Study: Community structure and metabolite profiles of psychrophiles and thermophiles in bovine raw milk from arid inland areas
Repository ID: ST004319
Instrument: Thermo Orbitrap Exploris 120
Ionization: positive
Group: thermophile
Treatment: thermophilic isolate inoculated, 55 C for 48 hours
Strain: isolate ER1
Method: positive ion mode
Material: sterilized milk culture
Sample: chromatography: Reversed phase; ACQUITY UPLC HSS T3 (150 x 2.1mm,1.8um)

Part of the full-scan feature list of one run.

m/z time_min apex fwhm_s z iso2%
276.1936 5.67 1.3e5 2 - -
101.5087 5.67 1.1e5 10 - -
453.1678 5.67 7.9e4 1 - -
120.0267 5.67 5.1e4 21 - -
266.1542 5.67 4.1e4 2 - -
113.0167 5.68 2.4e5 43 - -
254.2117 5.68 1.1e5 3 - -
110.0083 5.68 9.8e4 10 - -
399.8499 5.68 8.6e4 2 - -
298.2741 5.68 8.3e4 3 - -
131.9742 5.68 4.4e4 9 - -
752.5075 5.68 9.1e4 2 - -
704.0036 5.68 8.5e4 3 - -
351.7496 5.68 7.5e4 3 - -
101.0108 5.68 6.6e4 2 - -
227.6506 5.68 6.1e4 3 - -
201.1963 5.68 5.3e4 2 - -
306.2795 5.68 5.3e4 1 - -
102.5084 5.68 4.6e4 4 - -
341.1964 5.68 4.5e4 1 - -
119.0136 5.69 2.4e5 28 - -
316.3591 5.69 1.1e5 3 - -
343.3321 5.69 9.9e4 3 - -
978.7698 5.69 7.0e4 1 1 -
202.1802 5.69 5.6e4 2 - -
186.9865 5.69 5.0e4 22 - -
184.1696 5.69 3.9e4 6 - -
130.0863 5.69 3.7e4 1 - -
412.3059 5.69 3.9e5 3 2 -
144.9568 5.69 1.8e5 41 - -
228.2686 5.69 1.7e5 6 - -
376.3421 5.69 1.1e5 3 - -
331.2637 5.69 9.8e4 2 - -
524.3712 5.69 8.3e4 23 - -
330.2502 5.69 6.8e4 6 - -
433.4001 5.69 6.8e4 1 - -
319.2261 5.69 6.6e4 4 - -
235.1694 5.69 6.5e4 5 - -
323.7436 5.69 5.5e4 2 - -
185.9885 5.69 5.5e4 6 - -
